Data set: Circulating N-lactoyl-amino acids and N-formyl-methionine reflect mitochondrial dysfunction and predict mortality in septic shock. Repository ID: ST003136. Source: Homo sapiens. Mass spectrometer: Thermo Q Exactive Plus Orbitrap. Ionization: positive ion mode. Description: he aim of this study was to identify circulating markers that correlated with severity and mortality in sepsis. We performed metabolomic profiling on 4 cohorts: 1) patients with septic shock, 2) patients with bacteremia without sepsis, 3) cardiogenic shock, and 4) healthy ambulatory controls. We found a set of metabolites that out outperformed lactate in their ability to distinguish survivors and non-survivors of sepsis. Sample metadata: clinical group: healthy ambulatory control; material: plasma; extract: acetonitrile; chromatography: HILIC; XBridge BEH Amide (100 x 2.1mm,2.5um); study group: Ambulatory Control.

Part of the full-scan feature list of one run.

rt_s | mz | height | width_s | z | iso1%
356 | 187.081 | 3.9e5 | 30 | - | -
356 | 868.993 | 3.8e5 | 16 | - | -
356 | 730.980 | 2.3e5 | 5 | - | -
357 | 364.047 | 1.0e6 | 6 | - | -
357 | 268.975 | 8.6e5 | 33 | - | -
357 | 785.479 | 7.3e5 | 17 | - | -
357 | 110.071 | 6.9e5 | 7 | - | -
357 | 446.050 | 5.8e5 | 6 | - | -
357 | 269.146 | 5.3e5 | 22 | - | -
357 | 186.982 | 5.0e5 | 17 | - | -
357 | 269.027 | 4.9e5 | 14 | - | -
357 | 104.985 | 3.6e5 | 22 | - | -
357 | 304.026 | 3.3e5 | 6 | - | -
357 | 106.972 | 3.1e5 | 37 | - | -
357 | 354.009 | 2.9e5 | 31 | - | -
357 | 244.954 | 2.9e5 | 21 | - | -
357 | 169.980 | 2.6e5 | 33 | - | -
357 | 87.749 | 2.5e5 | 20 | - | -
357 | 105.582 | 2.4e5 | 8 | - | -
358 | 563.039 | 1.0e6 | 6 | - | -
358 | 106.050 | 8.9e5 | 5 | - | -
358 | 105.005 | 5.5e5 | 23 | - | -
358 | 560.029 | 5.0e5 | 6 | - | -
358 | 268.853 | 4.9e5 | 7 | - | -
358 | 186.911 | 3.3e5 | 6 | - | -
358 | 797.961 | 3.2e5 | 13 | - | -
358 | 268.953 | 2.6e5 | 13 | - | -
358 | 162.002 | 1.7e5 | 6 | - | -
359 | 104.998 | 1.0e6 | 7 | - | -
359 | 232.017 | 8.8e5 | 7 | - | -
359 | 340.991 | 8.6e5 | 7 | - | -
359 | 128.949 | 7.9e5 | 20 | - | -
359 | 478.026 | 6.5e5 | 5 | - | -
359 | 396.023 | 6.5e5 | 6 | - | -
359 | 645.041 | 6.2e5 | 5 | - | -
359 | 422.994 | 5.9e5 | 6 | - | -
359 | 587.000 | 4.7e5 | 5 | - | -
359 | 504.997 | 4.6e5 | 5 | - | -
359 | 337.981 | 4.1e5 | 6 | - | -
359 | 592.005 | 4.0e5 | 5 | - | -
359 | 175.006 | 3.6e5 | 6 | - | -
359 | 551.003 | 3.0e5 | 6 | - | -
359 | 583.990 | 3.0e5 | 5 | - | -
359 | 152.021 | 2.8e5 | 5 | - | -
359 | 985.425 | 2.5e5 | 7 | - | -
359 | 123.003 | 2.2e5 | 21 | - | -
359 | 255.986 | 1.9e5 | 30 | - | -
359 | 187.015 | 1.7e5 | 16 | - | -
360 | 155.043 | 1.1e6 | 6 | - | -
360 | 87.977 | 1.0e6 | 34 | - | -
360 | 133.061 | 7.7e5 | 7 | - | -
360 | 341.031 | 7.6e5 | 7 | - | -
360 | 259.028 | 7.1e5 | 8 | - | -
360 | 423.034 | 4.0e5 | 7 | - | -
360 | 266.607 | 3.8e5 | 25 | - | -
360 | 633.954 | 3.7e5 | 8 | - | -
360 | 271.422 | 3.4e5 | 25 | - | -
360 | 505.036 | 3.4e5 | 7 | - | -
360 | 292.977 | 3.3e5 | 25 | - | -
360 | 105.581 | 3.2e5 | 26 | - | -
360 | 278.944 | 3.0e5 | 22 | - | -
360 | 281.009 | 2.7e5 | 6 | - | -
362 | 168.100 | 9.2e5 | 6 | - | -
362 | 90.977 | 6.9e5 | 34 | - | -
362 | 861.922 | 6.6e5 | 20 | - | -
362 | 250.102 | 6.0e5 | 7 | - | -
362 | 104.408 | 3.0e5 | 25 | - | -
362 | 269.031 | 2.8e5 | 17 | - | -
362 | 459.948 | 2.1e5 | 16 | - | -
363 | 323.020 | 3.7e5 | 5 | - | -
363 | 317.924 | 1.9e5 | 25 | - | -
364 | 283.028 | 8.7e5 | 5 | - | -
364 | 492.907 | 7.3e5 | 21 | - | -
364 | 844.880 | 2.6e5 | 16 | - | -
364 | 252.953 | 2.0e5 | 17 | - | -
365 | 586.891 | 9.8e5 | 18 | - | -
365 | 738.917 | 9.7e5 | 17 | - | -
365 | 697.915 | 8.0e5 | 20 | - | -
365 | 214.056 | 5.4e5 | 9 | - | -
365 | 542.019 | 5.3e5 | 5 | - | -
365 | 926.884 | 2.4e5 | 9 | - | -
365 | 296.918 | 2.1e5 | 8 | - | -
365 | 686.928 | 1.8e5 | 6 | - | -
366 | 750.897 | 1.0e6 | 18 | - | -
366 | 159.076 | 9.3e5 | 5 | - | -
366 | 170.092 | 9.1e5 | 6 | - | -
366 | 378.012 | 7.9e5 | 5 | - | -
366 | 253.999 | 7.8e5 | 7 | - | -
366 | 779.917 | 7.7e5 | 16 | - | -
366 | 630.082 | 7.3e5 | 6 | - | -
366 | 548.079 | 7.0e5 | 6 | - | -
366 | 820.920 | 6.9e5 | 21 | - | -
366 | 466.076 | 6.5e5 | 7 | - | -
366 | 460.015 | 6.0e5 | 3 | - | -
366 | 251.952 | 4.5e5 | 21 | - | -
366 | 545.889 | 3.9e5 | 16 | - | -
366 | 186.908 | 3.0e5 | 14 | - | -
366 | 212.972 | 2.9e5 | 33 | - | -
366 | 318.900 | 2.9e5 | 7 | - | -
366 | 967.886 | 2.6e5 | 9 | - | -
366 | 692.855 | 2.6e5 | 7 | - | -
366 | 483.977 | 2.2e5 | 5 | - | -
366 | 598.872 | 1.6e5 | 5 | - | -
367 | 955.903 | 3.0e5 | 16 | - | -
367 | 541.951 | 2.4e5 | 17 | - | -
367 | 428.125 | 2.2e5 | 5 | - | -
367 | 915.403 | 2.0e5 | 11 | - | -
367 | 646.936 | 1.8e5 | 11 | - | -
367 | 751.399 | 1.2e5 | 9 | - | -
369 | 104.956 | 8.8e5 | 15 | - | -
369 | 686.436 | 6.2e5 | 20 | - | -
369 | 791.898 | 4.8e5 | 16 | - | -
369 | 128.904 | 2.6e5 | 11 | - | -
369 | 188.398 | 2.0e5 | 23 | - | -
369 | 481.915 | 1.9e5 | 8 | - | -
369 | 308.990 | 1.5e5 | 16 | - | -
370 | 972.945 | 1.2e6 | 21 | 1 | 19
370 | 128.949 | 1.1e6 | 20 | - | -
370 | 786.955 | 1.1e6 | 21 | - | -
370 | 294.964 | 9.3e5 | 34 | - | -
370 | 128.958 | 9.1e5 | 36 | - | -
370 | 931.943 | 8.7e5 | 10 | - | -
370 | 615.912 | 8.3e5 | 17 | - | -
370 | 540.973 | 8.2e5 | 23 | - | -
370 | 268.852 | 6.9e5 | 10 | - | -
370 | 622.976 | 6.5e5 | 11 | - | -
370 | 624.930 | 5.7e5 | 13 | - | -
370 | 226.976 | 5.6e5 | 31 | - | -
370 | 542.927 | 5.3e5 | 18 | - | -
370 | 272.006 | 5.1e5 | 33 | - | -
370 | 984.925 | 5.0e5 | 9 | - | -
370 | 292.943 | 4.8e5 | 28 | - | -
370 | 810.917 | 4.8e5 | 21 | - | -
370 | 186.911 | 4.7e5 | 9 | - | -
370 | 251.983 | 4.6e5 | 34 | - | -
370 | 891.945 | 4.5e5 | 30 | - | -
370 | 469.448 | 4.4e5 | 21 | - | -
370 | 434.984 | 4.3e5 | 11 | - | -
370 | 84.556 | 4.2e5 | 5 | - | -
370 | 826.981 | 3.8e5 | 8 | - | -
370 | 128.960 | 3.2e5 | 36 | - | -
370 | 444.985 | 2.7e5 | 11 | - | -
370 | 105.582 | 2.7e5 | 10 | - | -
370 | 706.933 | 2.5e5 | 18 | - | -
370 | 340.882 | 2.5e5 | 9 | - | -
370 | 178.009 | 2.5e5 | 17 | - | -
370 | 457.467 | 2.4e5 | 17 | - | -
370 | 892.919 | 2.0e5 | 9 | - | -
370 | 534.410 | 1.7e5 | 10 | - | -
371 | 756.959 | 4.4e5 | 11 | - | -
371 | 996.906 | 3.0e5 | 11 | - | -
371 | 698.417 | 2.9e5 | 18 | - | -
371 | 427.945 | 2.7e5 | 21 | - | -
371 | 156.042 | 1.7e5 | 13 | - | -
372 | 802.018 | 7.8e5 | 8 | - | -
372 | 727.437 | 7.5e5 | 18 | 2 | 91
372 | 850.441 | 4.9e5 | 10 | - | -
372 | 973.446 | 2.7e5 | 9 | 2 | 84
372 | 367.979 | 1.4e5 | 10 | - | -
373 | 785.479 | 1.2e6 | 8 | - | -
373 | 660.964 | 1.1e6 | 21 | - | -
373 | 518.966 | 1.1e6 | 23 | - | -
373 | 744.478 | 1.1e6 | 9 | - | -
373 | 715.457 | 1.1e6 | 10 | - | -
373 | 919.964 | 1.0e6 | 8 | 2 | 77
373 | 228.022 | 9.7e5 | 33 | - | -
373 | 902.923 | 8.9e5 | 11 | - | -
373 | 104.999 | 8.9e5 | 8 | - | -
373 | 797.460 | 8.8e5 | 9 | - | -
373 | 814.501 | 8.1e5 | 8 | - | -
373 | 896.002 | 8.0e5 | 8 | 2 | 55
373 | 78.107 | 7.9e5 | 8 | - | -
373 | 486.488 | 7.9e5 | 9 | - | -
373 | 879.463 | 7.5e5 | 9 | - | -
373 | 742.968 | 6.9e5 | 9 | - | -
373 | 809.440 | 6.6e5 | 8 | 2 | 98
373 | 761.518 | 6.5e5 | 7 | - | -
373 | 914.902 | 6.2e5 | 14 | - | -
373 | 645.435 | 6.0e5 | 9 | - | -
373 | 943.925 | 6.0e5 | 14 | - | -
373 | 845.024 | 5.4e5 | 7 | - | -
373 | 949.486 | 5.2e5 | 7 | 2 | 176
373 | 950.961 | 5.0e5 | 9 | - | -
373 | 187.008 | 4.7e5 | 9 | - | -
373 | 187.010 | 4.6e5 | 7 | - | -
373 | 989.986 | 4.5e5 | 7 | - | -
373 | 739.417 | 4.2e5 | 18 | - | -
373 | 679.515 | 3.8e5 | 6 | - | -
373 | 884.522 | 3.8e5 | 6 | - | -
373 | 597.512 | 3.4e5 | 5 | - | -
373 | 563.431 | 3.3e5 | 31 | - | -
373 | 93.667 | 2.8e5 | 5 | - | -
373 | 546.955 | 2.5e5 | 8 | - | -
373 | 185.608 | 2.2e5 | 23 | - | -
373 | 360.946 | 2.1e5 | 18 | - | -
373 | 560.982 | 1.9e5 | 6 | - | -
373 | 71.658 | 1.9e5 | 13 | - | -
373 | 272.957 | 1.8e5 | 10 | - | -
374 | 732.497 | 1.1e6 | 7 | 2 | 56
374 | 510.449 | 1.1e6 | 9 | - | -
374 | 638.012 | 1.1e6 | 7 | 2 | 53
374 | 907.983 | 1.1e6 | 9 | 2 | 80
374 | 674.455 | 1.1e6 | 9 | - | -
374 | 756.459 | 1.1e6 | 9 | - | -
374 | 75.444 | 1.1e6 | 8 | - | -
374 | 633.454 | 9.8e5 | 14 | - | -
374 | 838.462 | 9.4e5 | 9 | - | -
374 | 551.451 | 9.2e5 | 15 | 2 | 44
374 | 867.482 | 8.6e5 | 7 | 2 | 156
374 | 592.452 | 8.6e5 | 10 | - | -
374 | 960.964 | 7.8e5 | 9 | - | -
374 | 884.021 | 7.7e5 | 5 | - | -
374 | 763.021 | 7.2e5 | 9 | - | -
374 | 937.003 | 6.8e5 | 8 | 2 | 58
374 | 932.445 | 5.1e5 | 11 | - | -
374 | 604.433 | 4.7e5 | 23 | - | -
374 | 978.002 | 4.4e5 | 7 | - | -
374 | 961.466 | 4.4e5 | 10 | - | -
374 | 522.430 | 3.9e5 | 14 | - | -
374 | 684.925 | 3.7e5 | 20 | - | -
374 | 868.957 | 3.2e5 | 13 | - | -
374 | 554.942 | 2.6e5 | 8 | - | -
374 | 524.952 | 2.6e5 | 8 | - | -
374 | 766.929 | 2.3e5 | 16 | - | -
374 | 745.623 | 2.2e5 | 33 | - | -
374 | 96.329 | 1.9e5 | 8 | - | -
374 | 108.249 | 1.8e5 | 6 | - | -
375 | 832.900 | 1.0e6 | 17 | 1 | 25
375 | 130.958 | 9.2e5 | 25 | - | -
375 | 533.909 | 8.8e5 | 6 | - | -
375 | 105.029 | 8.3e5 | 11 | - | -
375 | 105.005 | 7.7e5 | 8 | - | -
375 | 574.910 | 7.5e5 | 7 | - | -
375 | 104.981 | 7.2e5 | 6 | - | -
375 | 520.919 | 7.0e5 | 20 | - | -
375 | 728.914 | 6.6e5 | 21 | - | -
375 | 602.922 | 6.6e5 | 15 | - | -
375 | 646.912 | 5.9e5 | 15 | - | -
375 | 768.438 | 5.1e5 | 30 | - | -
375 | 564.909 | 4.8e5 | 17 | - | -
375 | 187.082 | 3.9e5 | 3 | - | -
375 | 862.422 | 3.8e5 | 17 | - | -
375 | 285.975 | 3.8e5 | 5 | - | -
375 | 451.906 | 3.5e5 | 18 | - | -
375 | 469.935 | 3.2e5 | 13 | - | -
375 | 821.420 | 2.8e5 | 22 | - | -
375 | 788.935 | 2.6e5 | 17 | - | -
375 | 903.425 | 2.5e5 | 18 | - | -
377 | 668.894 | 1.1e6 | 21 | - | -
377 | 438.916 | 1.0e6 | 3 | - | -
377 | 422.885 | 8.2e5 | 5 | - | -
377 | 504.888 | 7.3e5 | 3 | - | -
377 | 294.939 | 6.4e5 | 23 | - | -
377 | 460.924 | 5.7e5 | 3 | - | -
377 | 400.903 | 4.9e5 | 5 | - | -
377 | 378.921 | 4.7e5 | 5 | - | -
377 | 482.907 | 4.1e5 | 16 | - | -
377 | 208.939 | 2.6e5 | 13 | - | -
377 | 648.891 | 2.3e5 | 5 | - | -
377 | 146.926 | 1.1e5 | 6 | - | -
378 | 140.068 | 9.8e5 | 5 | - | -
378 | 340.882 | 6.4e5 | 5 | - | -
378 | 356.913 | 6.0e5 | 6 | - | -
378 | 225.034 | 4.7e5 | 5 | - | -
378 | 402.882 | 3.3e5 | 11 | - | -
378 | 78.956 | 3.1e5 | 3 | - | -
378 | 370.999 | 2.5e5 | 7 | - | -
378 | 212.936 | 2.1e5 | 3 | - | -
378 | 464.882 | 1.7e5 | 6 | - | -
378 | 592.941 | 1.6e5 | 9 | - | -
378 | 570.846 | 1.4e5 | 6 | - | -
378 | 392.981 | 1.2e5 | 7 | - | -
379 | 463.016 | 1.1e6 | 5 | 1 | 22
379 | 486.977 | 9.1e5 | 6 | 1 | 26
379 | 244.079 | 8.8e5 | 5 | - | -
379 | 441.034 | 8.0e5 | 5 | 1 | 22
379 | 151.048 | 4.5e5 | 6 | - | -
379 | 545.019 | 4.2e5 | 3 | - | -
379 | 214.059 | 3.4e5 | 7 | - | -
379 | 548.977 | 3.1e5 | 6 | - | -
379 | 568.980 | 2.8e5 | 6 | - | -
379 | 152.032 | 2.8e5 | 6 | - | -
379 | 570.960 | 2.8e5 | 7 | - | -
379 | 241.129 | 2.5e5 | 5 | - | -
379 | 526.970 | 2.1e5 | 5 | - | -
379 | 546.998 | 1.6e5 | 6 | - | -
379 | 654.941 | 1.5e5 | 8 | - | -
379 | 239.137 | 1.4e5 | 6 | - | -
379 | 716.941 | 1.3e5 | 7 | - | -
379 | 335.125 | 6.6e4 | 8 | - | -
380 | 695.073 | 1.1e6 | 5 | - | -
380 | 717.055 | 7.8e5 | 4 | 1 | 55
380 | 148.060 | 7.2e5 | 7 | - | -
380 | 739.037 | 5.5e5 | 6 | - | -
380 | 217.155 | 5.4e5 | 7 | - | -
380 | 239.064 | 5.3e5 | 4 | - | -
380 | 697.072 | 4.2e5 | 4 | - | -
380 | 353.023 | 2.8e5 | 6 | - | -
380 | 375.005 | 2.8e5 | 5 | - | -
380 | 199.069 | 1.8e5 | 5 | - | -
380 | 331.111 | 1.6e5 | 4 | - | -
380 | 779.029 | 1.5e5 | 6 | - | -
380 | 261.077 | 1.5e5 | 5 | - | -
380 | 78.765 | 1.5e5 | 5 | - | -
380 | 197.053 | 1.4e5 | 4 | - | -
380 | 396.987 | 1.4e5 | 6 | - | -
380 | 367.991 | 1.3e5 | 6 | - | -
380 | 229.050 | 1.3e5 | 5 | - | -
380 | 289.072 | 1.1e5 | 7 | - | -
380 | 231.066 | 1.1e5 | 5 | - | -
380 | 824.021 | 9.0e4 | 5 | - | -
380 | 142.035 | 7.9e4 | 7 | - | -
380 | 271.078 | 7.5e4 | 6 | - | -
380 | 367.121 | 4.3e4 | 5 | - | -
381 | 159.076 | 1.1e6 | 7 | 1 | 8
381 | 155.043 | 6.9e5 | 6 | - | -
381 | 165.051 | 2.9e5 | 9 | - | -
381 | 185.032 | 2.4e5 | 6 | - | -
381 | 159.113 | 2.3e5 | 6 | - | -
381 | 227.064 | 2.0e5 | 5 | - | -
381 | 120.066 | 1.9e5 | 14 | - | -
381 | 95.060 | 1.6e5 | 14 | - | -
381 | 260.074 | 1.6e5 | 5 | - | -
381 | 271.090 | 1.6e5 | 5 | - | -
381 | 285.069 | 1.5e5 | 5 | - | -
381 | 263.056 | 1.5e5 | 5 | - | -
381 | 209.073 | 1.5e5 | 6 | - | -
381 | 262.081 | 1.4e5 | 7 | - | -
381 | 113.071 | 1.4e5 | 16 | - | -
381 | 330.098 | 8.9e4 | 7 | - | -
381 | 202.069 | 6.3e4 | 7 | - | -
381 | 314.147 | 5.4e4 | 18 | - | -
381 | 334.137 | 4.9e4 | 11 | - | -
381 | 392.287 | 4.1e4 | 21 | - | -
382 | 157.074 | 3.2e5 | 14 | - | -
382 | 288.119 | 2.0e5 | 8 | - | -
382 | 379.150 | 1.9e5 | 6 | - | -
382 | 263.087 | 1.0e5 | 8 | - | -
382 | 81.045 | 9.2e4 | 23 | - | -
382 | 375.139 | 7.5e4 | 11 | - | -
382 | 176.067 | 7.2e4 | 10 | - | -
382 | 170.085 | 5.6e4 | 7 | - | -
382 | 126.103 | 4.9e4 | 12 | - | -
384 | 430.162 | 1.4e5 | 13 | - | -
384 | 82.052 | 9.8e4 | 16 | - | -
384 | 386.124 | 9.2e4 | 12 | - | -
384 | 138.066 | 5.2e4 | 17 | - | -
385 | 162.113 | 7.9e5 | 23 | - | -
385 | 171.169 | 7.7e5 | 23 | - | -
385 | 263.124 | 4.4e5 | 7 | - | -
385 | 80.050 | 3.6e5 | 20 | - | -
385 | 359.124 | 2.5e5 | 13 | - | -
385 | 380.875 | 1.5e5 | 7 | - | -
385 | 188.176 | 1.3e5 | 12 | - | -
385 | 424.864 | 1.1e5 | 7 | - | -
385 | 446.846 | 1.1e5 | 7 | - | -
385 | 153.159 | 8.2e4 | 18 | - | -
385 | 486.865 | 6.7e4 | 7 | - | -
385 | 184.920 | 6.6e4 | 13 | - | -
385 | 501.199 | 6.1e4 | 10 | - | -
385 | 119.086 | 5.2e4 | 18 | - | -
385 | 548.865 | 5.1e4 | 6 | - | -
385 | 654.830 | 5.0e4 | 6 | - | -
385 | 528.849 | 4.8e4 | 6 | - | -
385 | 508.847 | 4.7e4 | 6 | - | -
385 | 488.705 | 4.4e4 | 6 | - | -
385 | 632.848 | 4.3e4 | 6 | - | -
386 | 257.074 | 5.4e5 | 6 | 1 | 7
386 | 279.056 | 1.9e5 | 6 | - | -
386 | 257.062 | 1.3e5 | 7 | - | -
386 | 301.038 | 1.0e5 | 6 | - | -
386 | 97.040 | 9.1e4 | 21 | - | -
386 | 250.892 | 7.9e4 | 13 | - | -
386 | 279.044 | 5.9e4 | 6 | - | -
386 | 229.130 | 4.4e4 | 17 | - | -
387 | 111.055 | 2.2e5 | 22 | - | -
387 | 349.111 | 1.4e5 | 6 | - | -
387 | 119.090 | 8.0e4 | 18 | - | -
387 | 232.129 | 6.9e4 | 5 | - | -
387 | 136.062 | 6.7e4 | 17 | - | -
387 | 288.004 | 6.4e4 | 11 | - | -
387 | 245.113 | 5.7e4 | 6 | - | -
387 | 213.048 | 5.3e4 | 6 | - | -
387 | 323.020 | 5.0e4 | 6 | - | -
388 | 371.187 | 2.5e5 | 11 | - | -
388 | 392.116 | 2.3e5 | 11 | - | -
388 | 125.071 | 1.8e5 | 19 | - | -
388 | 337.153 | 1.7e5 | 10 | - | -
388 | 191.066 | 1.6e5 | 10 | - | -
388 | 108.056 | 1.4e5 | 17 | - | -
388 | 399.128 | 1.3e5 | 9 | - | -
388 | 395.117 | 1.0e5 | 9 | - | -
388 | 99.067 | 6.8e4 | 17 | - | -
388 | 163.116 | 6.2e4 | 16 | - | -
388 | 224.095 | 5.6e4 | 13 | - | -
388 | 115.050 | 5.4e4 | 17 | - | -
388 | 89.042 | 5.2e4 | 9 | - | -
388 | 151.070 | 4.8e4 | 9 | - | -
388 | 199.181 | 4.8e4 | 18 | - | -
388 | 374.195 | 4.2e4 | 8 | - | -
